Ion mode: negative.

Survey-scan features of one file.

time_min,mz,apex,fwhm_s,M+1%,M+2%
0.20,137.009,5.3e1,4,-,-
0.41,137.007,5.1e1,21,-,-
0.71,908.758,6.4e1,4,-,-
0.72,516.887,8.2e2,4,51,61
0.72,500.909,7.0e2,4,-,-
0.72,502.912,5.3e2,3,-,-
0.72,532.865,5.2e2,3,38,42
0.72,274.954,5.1e2,4,-,-
0.72,386.933,4.3e2,4,-,-
0.72,630.868,4.3e2,4,62,72
0.72,501.913,4.2e2,4,-,-
0.72,304.910,3.1e2,4,-,-
0.72,388.932,2.5e2,3,36,20
0.72,614.889,2.1e2,3,64,-
0.72,519.884,2.0e2,4,-,-
0.72,876.806,1.8e2,2,-,-
0.72,504.905,1.8e2,4,-,-
0.72,874.803,1.7e2,3,-,-
0.72,860.822,1.5e2,2,-,-
0.72,990.785,1.3e2,3,69,-
0.72,617.889,1.1e2,3,-,-
0.72,858.826,1.0e2,4,-,-
0.72,989.778,1.0e2,4,-,-
0.72,730.863,9.7e1,3,-,-
0.72,1104.760,9.6e1,3,-,-
0.72,732.856,6.8e1,3,-,-
0.72,973.801,6.2e1,3,-,-
0.72,972.798,6.2e1,3,-,-
0.72,1134.710,5.4e1,3,-,-
0.72,1219.736,5.4e1,3,-,-
0.72,1088.798,5.0e1,2,-,-
0.73,288.929,9.1e2,5,24,-
0.73,402.909,8.0e2,4,34,36
0.73,174.951,5.3e2,5,-,-
0.73,273.957,4.7e2,4,-,-
0.73,418.888,4.4e2,4,21,-
0.73,646.844,3.5e2,4,51,59
0.73,760.822,2.8e2,4,64,83
0.73,744.845,2.1e2,4,74,101
0.73,662.823,1.9e2,4,-,-
0.73,890.771,1.7e2,4,66,75
0.73,877.792,1.2e2,4,89,41
0.73,618.873,1.2e2,2,-,-
0.73,1004.758,1.1e2,4,-,-
0.73,649.836,1.0e2,3,-,-
0.73,146.959,9.9e1,6,-,-
0.73,974.795,8.7e1,3,74,-
0.73,906.755,8.4e1,3,-,-
0.73,650.839,8.4e1,3,-,-
0.73,434.868,8.0e1,5,-,-
0.73,1020.748,7.9e1,3,-,-
0.73,1118.738,7.8e1,3,-,-
0.73,1136.714,7.5e1,3,-,-
0.73,1008.752,7.5e1,3,-,-
0.73,1121.734,7.1e1,3,83,-
0.73,729.865,6.6e1,3,-,-
0.73,678.795,6.2e1,3,-,-
0.73,1103.769,6.1e1,3,-,-
0.73,102.979,6.0e1,4,-,-
0.73,1250.696,5.9e1,4,-,-
0.73,894.775,5.7e1,3,-,-
0.73,428.910,5.3e1,3,-,-
0.74,114.985,3.9e2,6,-,-
0.74,776.801,2.0e2,4,57,71
0.74,548.845,1.8e2,3,-,-
0.74,748.838,1.3e2,3,-,-
0.74,1006.762,1.2e2,3,-,-
0.74,764.810,1.1e2,3,-,-
0.74,862.809,9.3e1,3,-,-
0.74,728.866,7.2e1,3,-,-
0.74,779.791,5.9e1,3,-,-
0.74,536.854,5.0e1,4,-,-
0.75,272.951,1.3e3,5,-,-
0.75,290.934,2.2e2,4,-,-
0.75,116.985,8.8e1,5,-,-
0.75,228.968,5.4e1,4,-,-
0.76,115.988,8.1e1,5,-,-
0.77,158.972,1.1e3,6,20,20
0.77,145.929,6.2e1,3,-,-
0.78,326.896,8.4e2,2,18,37
0.78,410.856,6.9e2,2,-,-
0.78,412.858,2.5e2,2,-,-
0.78,258.913,2.3e2,2,-,-
0.78,662.737,1.8e2,2,-,-
0.78,578.778,1.7e2,2,-,-
0.79,380.837,1.0e3,3,-,-
0.79,548.758,8.2e2,3,-,-
0.79,464.797,7.3e2,3,-,-
0.79,632.716,6.2e2,3,-,-
0.79,716.679,5.6e2,3,-,-
0.79,800.640,5.1e2,3,-,-
0.79,884.597,3.6e2,3,-,-
0.79,634.717,3.6e2,3,-,-
0.79,550.757,3.6e2,3,-,-
0.79,718.677,3.6e2,2,-,-
0.79,1054.518,2.1e2,2,-,-
0.79,1138.479,2.0e2,2,-,-
0.79,804.636,1.2e2,3,-,-
0.79,532.784,1.1e2,2,-,-
0.79,972.565,1.1e2,2,-,-
